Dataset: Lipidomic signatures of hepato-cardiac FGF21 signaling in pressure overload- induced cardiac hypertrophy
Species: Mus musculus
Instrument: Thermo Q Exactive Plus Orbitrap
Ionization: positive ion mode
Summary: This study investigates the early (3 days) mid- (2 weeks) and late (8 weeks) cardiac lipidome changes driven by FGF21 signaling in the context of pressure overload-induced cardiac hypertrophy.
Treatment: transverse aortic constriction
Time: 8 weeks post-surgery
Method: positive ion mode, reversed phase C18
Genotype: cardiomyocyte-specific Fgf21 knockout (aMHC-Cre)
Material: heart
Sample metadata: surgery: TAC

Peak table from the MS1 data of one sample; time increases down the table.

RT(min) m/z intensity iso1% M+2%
0.16 236.2121 3.1e5 - -
0.26 210.1239 3.5e5 - -
0.29 187.1079 4.1e5 - -
0.29 151.1313 3.3e5 - -
0.29 268.2382 3.2e5 - -
0.31 321.2761 4.0e5 - -
0.31 226.1802 3.2e5 - -
0.44 189.1025 3.8e5 - -
0.47 233.1286 3.2e5 - -
0.51 236.1396 3.8e5 - -
0.60 816.7204 4.8e5 - -
0.60 188.1647 3.8e5 - -
0.63 170.0665 8.5e5 - -
0.63 317.2337 3.6e5 - -
0.66 184.0823 1.1e6 - -
0.66 299.1817 6.4e5 - -
0.66 151.1120 4.1e5 - -
0.66 268.2383 3.6e5 - -
0.73 275.1866 4.0e5 - -
0.73 267.2292 3.9e5 - -
0.73 224.1870 3.8e5 - -
0.76 262.1995 3.6e5 - -
0.79 265.2101 5.2e5 - -
0.79 216.1709 4.8e5 - -
0.79 285.3344 4.1e5 - -
0.83 836.5955 4.8e5 - -
0.83 178.1076 3.8e5 - -
0.83 212.1476 3.5e5 - -
0.86 293.2447 4.0e5 - -
0.89 252.1787 4.8e5 - -
0.89 304.2384 3.7e5 - -
0.89 157.0973 3.5e5 - -
0.91 557.3992 5.7e5 - -
0.91 279.1815 3.5e5 - -
0.95 228.1785 4.9e5 - -
0.95 279.2371 3.2e5 - -
0.98 170.1371 3.9e5 - -
0.98 308.1968 3.7e5 - -
0.98 170.1290 3.2e5 - -
1.01 211.1556 3.6e5 - -
1.11 319.2493 3.3e5 - -
1.14 254.1499 3.9e5 - -
1.17 224.1869 3.9e5 - -
1.20 180.1578 3.7e5 - -
1.36 256.1656 3.6e5 - -
1.36 236.2122 3.2e5 - -
1.39 162.1124 5.9e5 - -
1.39 198.1967 3.4e5 - -
1.39 242.1499 3.4e5 - -
1.39 238.1799 3.3e5 - -
1.42 209.2014 3.7e5 - -
1.42 189.1318 2.9e5 - -
1.55 197.1844 3.2e5 - -
1.58 267.2292 3.9e5 - -
1.58 259.1652 3.0e5 - -
1.61 228.1497 3.8e5 - -
1.61 211.1555 3.6e5 - -
1.61 245.1761 3.4e5 - -
1.64 152.0708 3.7e5 - -
1.74 256.1655 3.3e5 - -
1.77 275.1754 3.4e5 - -
1.80 268.2382 4.0e5 - -
1.90 228.1344 3.6e5 - -
1.90 321.2761 3.6e5 - -
1.90 313.2121 3.4e5 - -
1.93 170.1290 4.1e5 - -
1.93 285.1809 4.0e5 - -
1.93 231.1606 3.2e5 - -
1.96 162.1117 5.3e5 - -
1.96 178.1076 4.2e5 - -
1.96 320.2809 3.6e5 - -
1.99 180.1578 3.8e5 - -
1.99 170.1371 3.8e5 - -
2.05 209.2014 3.7e5 - -
2.05 272.2121 3.4e5 - -
2.08 198.1967 3.9e5 - -
2.11 193.1612 3.7e5 - -
2.15 317.2336 4.0e5 - -
2.15 262.2027 3.3e5 - -
2.18 543.3834 3.8e5 - -
2.24 319.2493 3.7e5 - -
2.28 216.1708 3.7e5 - -
2.30 181.1530 3.1e5 - -
2.37 283.2016 4.6e5 - -
2.37 236.1397 3.7e5 - -
2.37 158.1370 3.5e5 - -
2.43 221.2014 4.1e5 - -
2.46 331.2493 3.6e5 - -
2.46 321.2761 3.5e5 - -
2.46 210.1239 3.4e5 - -
2.49 189.1318 3.5e5 - -
2.56 170.1290 3.8e5 - -
2.56 275.1754 3.3e5 - -
2.59 151.1120 3.4e5 - -
2.65 245.1941 5.2e5 - -
2.65 151.1313 3.2e5 - -
2.75 252.1819 6.6e5 - -
2.75 162.1121 6.1e5 - -
2.75 236.1397 4.2e5 - -
2.75 280.2212 4.1e5 - -
2.75 231.1605 3.9e5 - -
2.75 233.1286 3.8e5 - -
2.78 254.1499 7.2e5 - -
2.78 230.1864 7.1e5 - -
2.78 239.1583 6.7e5 - -
2.78 187.1079 6.5e5 - -
2.78 267.2291 6.3e5 - -
2.78 228.1786 6.3e5 - -
2.78 181.1449 5.8e5 - -
2.78 202.1188 5.8e5 - -
2.78 310.2238 5.8e5 - -
2.78 250.1551 5.7e5 - -
2.78 321.2537 5.5e5 - -
2.78 285.2365 5.4e5 - -
2.78 293.2447 5.2e5 - -
2.78 211.1555 5.1e5 - -
2.78 279.1815 5.0e5 - -
2.78 307.2492 5.0e5 - -
2.78 268.2382 4.7e5 - -
2.78 243.1857 4.6e5 - -
2.78 228.1344 4.5e5 - -
2.78 183.1574 4.5e5 - -
2.78 198.1967 4.5e5 - -
2.78 259.1653 4.5e5 - -
2.78 319.2492 4.5e5 - -
2.78 265.1659 4.5e5 - -
2.78 170.1290 4.5e5 - -
2.78 307.2128 4.5e5 - -
2.78 283.2380 4.4e5 - -
2.78 295.2604 4.4e5 - -
2.78 308.1968 4.2e5 - -
2.78 284.1968 4.0e5 - -
2.78 193.1531 3.9e5 - -
2.78 157.0973 3.9e5 - -
2.78 245.1761 3.9e5 - -
2.81 209.2014 3.2e5 - -
2.90 304.2020 4.1e5 - -
3.03 189.1025 3.7e5 - -
3.13 705.5200 4.2e5 - -
3.13 661.4936 4.2e5 - -
3.13 151.1120 3.9e5 - -
3.18 170.1371 4.6e5 - -
3.18 252.1788 4.5e5 - -
3.18 272.2122 3.5e5 - -
3.21 275.1755 4.0e5 - -
3.25 681.6512 8.5e5 - -
3.25 320.2808 4.6e5 - -
3.28 557.3990 6.0e5 - -
3.28 262.1994 5.5e5 - -
3.28 152.0708 4.6e5 - -
3.28 186.1279 4.5e5 - -
3.28 265.1659 4.3e5 - -
3.28 187.1079 4.0e5 - -
3.31 701.6199 1.1e6 51 -
3.31 285.3344 5.2e5 - -
3.31 300.2070 5.0e5 - -
3.31 224.1869 5.0e5 - -
3.31 543.3836 4.7e5 - -
3.31 193.0973 4.5e5 - -
3.31 233.1286 3.9e5 - -
3.34 290.1863 5.6e5 - -
3.34 238.1074 4.7e5 - -
3.34 228.1497 4.3e5 - -
3.34 160.0970 4.2e5 - -
3.38 340.3938 5.8e5 - -
3.38 236.2121 4.2e5 - -
3.38 259.1653 4.2e5 - -
3.41 275.1866 4.8e5 - -
3.41 178.1076 4.5e5 - -
3.41 817.7236 4.2e5 - -
3.46 265.2101 5.0e5 - -
3.49 208.1527 4.9e5 - -
3.49 218.1542 4.7e5 - -
3.49 256.1656 3.8e5 - -
3.53 268.2382 4.2e5 - -
3.53 193.1611 4.2e5 - -
3.53 180.1577 4.1e5 - -
3.53 221.2014 3.8e5 - -
3.56 263.1946 4.4e5 - -
3.56 198.1967 3.7e5 - -
3.59 212.1476 5.0e5 - -
3.59 163.0868 4.8e5 - -
3.59 267.2291 4.6e5 - -
3.62 284.1968 4.0e5 - -
3.66 319.2606 3.9e5 - -
3.69 310.2238 4.7e5 - -
3.69 228.1343 4.6e5 - -
3.69 331.2492 4.3e5 - -
3.69 183.1687 4.0e5 - -
3.69 262.2027 3.7e5 - -
3.72 304.2019 4.6e5 - -
3.74 254.1498 4.4e5 - -
3.74 252.1787 3.9e5 - -
3.74 313.2121 3.7e5 - -
3.78 262.1550 4.5e5 - -
3.81 291.2067 5.2e5 - -
3.81 209.2014 3.5e5 - -
3.87 280.2381 4.2e5 - -
3.87 280.2211 4.1e5 - -
3.90 170.1371 4.2e5 - -
3.90 236.1396 4.1e5 - -
3.94 242.1499 3.6e5 - -
3.97 307.2015 5.2e5 - -
3.99 705.5195 4.5e5 - -
3.99 295.2491 3.6e5 - -
4.05 211.1555 4.0e5 - -
4.09 320.2445 5.5e5 - -
4.12 280.2131 9.8e5 - -
4.12 283.2015 4.7e5 - -
4.12 617.4670 3.7e5 - -
4.15 152.1265 4.4e5 - -
4.15 259.1653 3.8e5 - -
4.18 187.1078 4.1e5 - -
4.25 162.1123 6.7e5 - -
4.25 223.1555 5.2e5 - -
4.25 283.2379 5.1e5 - -
4.25 180.1578 4.1e5 - -
4.25 267.2290 3.9e5 - -
4.30 309.2284 6.5e5 - -
4.30 151.1120 4.0e5 - -
4.34 308.1968 3.8e5 - -
4.40 304.2019 4.9e5 - -
4.40 320.2808 4.3e5 - -
4.40 170.1371 4.3e5 - -
4.40 338.3417 3.8e5 - -
4.46 279.2372 5.6e5 - -
4.46 161.1156 5.3e5 - -
4.46 322.2125 5.2e5 - -
4.46 307.2128 4.7e5 - -
4.50 285.1808 4.9e5 - -
4.53 178.1076 5.1e5 - -
4.53 198.1967 3.9e5 - -
4.56 304.2383 5.2e5 - -
4.56 262.1550 4.7e5 - -
4.59 309.2172 5.2e5 - -
4.59 307.2492 4.9e5 - -
4.59 317.2336 4.7e5 - -
4.59 230.1864 4.7e5 - -
4.59 256.1908 4.7e5 - -
4.65 321.2761 5.4e5 - -
4.65 268.2382 4.5e5 - -
4.65 313.2121 3.9e5 - -
4.71 271.2016 6.6e5 - -
4.71 170.1371 4.8e5 - -
4.71 193.0974 4.5e5 - -
4.71 181.1449 4.4e5 - -
4.75 816.5550 1.1e6 - -
4.75 178.0865 4.5e5 - -
4.78 152.0708 4.4e5 - -
4.78 262.2027 4.3e5 - -
4.78 319.2606 3.9e5 - -
4.78 193.1531 3.6e5 - -
4.81 291.2542 5.6e5 - -
4.84 188.1646 3.9e5 - -
4.84 705.5193 3.6e5 - -
4.87 293.1971 4.8e5 - -
4.87 224.1869 4.5e5 - -
4.90 868.5269 5.3e5 - -
4.90 396.3322 4.6e5 - -
5.00 782.5611 5.6e5 - -
5.03 340.3938 4.5e5 - -
5.06 201.1388 6.1e5 - -
5.06 180.1578 4.0e5 - -
5.09 300.2070 5.5e5 - -
5.09 285.3345 4.6e5 - -
5.09 202.1803 3.8e5 - -
5.12 271.1653 5.5e5 - -
5.12 303.2543 5.5e5 - -
5.12 285.2365 4.3e5 - -
5.15 293.1859 4.8e5 - -
5.15 252.1820 4.6e5 - -
5.15 245.1761 3.9e5 - -
5.18 162.1120 6.2e5 - -
5.18 154.1422 5.6e5 - -
5.21 183.1573 5.4e5 - -
5.21 208.1527 4.9e5 - -
5.21 236.2121 4.4e5 - -
5.24 764.5603 1.1e6 - -
5.31 828.5528 1.0e6 - -
5.34 241.1659 5.3e5 - -
5.37 307.2492 5.0e5 - -
5.37 178.0865 4.8e5 - -
5.37 265.1659 4.4e5 - -
5.40 159.1211 4.3e5 - -
5.43 747.5177 1.0e6 - -
5.43 253.2103 5.5e5 - -
5.43 275.1866 4.6e5 - -
5.43 285.1809 4.5e5 - -
5.43 285.2366 4.5e5 - -
5.46 282.2177 5.0e5 - -
5.46 224.1870 4.1e5 - -
5.49 225.1235 5.8e5 - -
5.49 275.1754 4.3e5 - -
5.53 321.2536 5.6e5 - -
5.56 208.1528 5.1e5 - -
5.56 237.1236 5.1e5 - -
5.56 238.1075 5.0e5 - -
5.56 209.1844 4.8e5 - -
5.59 280.2132 9.8e5 - -
5.59 291.2067 4.9e5 - -
5.59 173.1076 4.8e5 - -
5.59 239.1584 4.4e5 - -
5.62 162.1123 6.1e5 - -
5.62 880.6222 5.0e5 - -
5.62 253.2386 5.0e5 - -
5.62 228.1498 4.7e5 - -
5.62 642.6305 4.2e5 - -
5.66 261.2154 5.5e5 - -
5.66 319.2492 5.1e5 - -
5.66 285.3345 4.5e5 - -
5.66 183.1574 4.3e5 - -
5.66 170.1371 3.9e5 - -
5.68 262.1995 5.5e5 - -
5.68 269.1761 5.5e5 - -
5.68 262.1551 4.7e5 - -
5.68 171.1130 4.4e5 - -
5.71 792.5699 6.6e5 - -
5.71 320.2446 5.4e5 - -
5.84 201.7641 6.9e5 - -
5.91 864.6236 8.6e5 - -
5.91 764.5606 8.6e5 47 -
5.94 385.2738 7.3e5 - -
5.94 1027.7238 6.1e5 - -
5.94 1033.7344 4.8e5 - -
5.94 686.6290 4.0e5 - -
5.97 162.1124 5.3e5 - -
5.97 262.1995 4.2e5 - -
6.00 200.1839 4.5e5 - -
6.00 187.1232 4.3e5 - -
6.03 792.5706 5.5e5 - -
6.03 154.1422 4.6e5 - -
6.03 163.0867 4.3e5 - -
6.03 320.2446 4.3e5 - -
6.07 307.2684 9.5e5 - -
6.07 269.1761 5.6e5 - -
6.07 212.1477 4.4e5 - -
6.07 209.1762 4.4e5 - -
6.10 792.5914 9.1e5 - -
6.10 277.1547 5.5e5 - -
6.10 237.1235 5.4e5 - -
6.10 209.1844 5.2e5 - -
6.10 253.2387 4.7e5 - -
6.10 253.2273 4.6e5 - -
6.10 185.2014 4.4e5 - -
6.10 213.1235 4.2e5 - -
6.10 321.2761 4.2e5 - -
6.10 291.2372 4.1e5 - -
6.10 275.1867 4.1e5 - -
6.10 236.1396 3.9e5 - -
6.13 177.1237 1.0e6 - -
6.13 191.1395 8.5e5 - -
6.13 303.2544 5.3e5 - -
6.13 244.2020 5.1e5 - -
6.13 296.2332 5.0e5 - -
6.13 271.1652 4.7e5 - -
6.13 193.1612 4.2e5 - -
6.13 238.1074 4.1e5 - -
6.13 255.1815 4.1e5 - -
6.17 800.7263 9.7e5 - -
6.17 309.2285 5.2e5 - -
6.17 251.1391 5.1e5 - -
6.17 290.1863 4.6e5 - -
6.20 786.5045 8.0e5 - -
6.20 792.7162 7.8e5 - -
6.20 911.5773 7.1e5 - -
6.20 294.1812 4.0e5 - -
6.26 685.6252 1.0e6 57 -
6.26 341.3049 9.6e5 - -
6.26 879.6026 8.6e5 - -
6.33 804.5522 6.3e5 - -
6.39 768.5930 1.1e6 - -
6.39 180.1133 3.6e5 - -
6.42 742.5767 6.9e5 - -
6.42 812.5228 6.7e5 - -
6.46 304.2020 3.8e5 - -
6.46 338.3417 3.7e5 - -
6.49 922.6393 1.1e6 - -
6.49 978.6654 7.2e5 - -
6.55 836.6101 8.4e5 - -
6.55 339.2895 6.1e5 - -
6.58 979.7235 5.8e5 - -
6.58 816.6226 5.2e5 - -
6.61 162.1119 4.9e5 - -
6.65 173.1076 4.7e5 - -
6.65 340.3939 3.5e5 - -
6.68 702.6238 4.3e5 - -
6.68 170.1370 3.8e5 - -
6.84 250.1551 4.6e5 - -
6.84 183.1574 4.5e5 - -
6.87 748.5446 7.5e5 - -
6.87 255.1815 5.2e5 - -
6.87 185.2014 5.2e5 - -
6.87 220.1527 4.9e5 - -
6.87 294.1813 4.7e5 - -
6.87 307.2128 4.6e5 - -
6.87 261.2155 4.6e5 - -
6.90 625.5201 8.4e5 - -
6.90 224.1838 5.8e5 - -
6.90 223.1553 5.1e5 - -
6.90 296.2332 5.1e5 - -
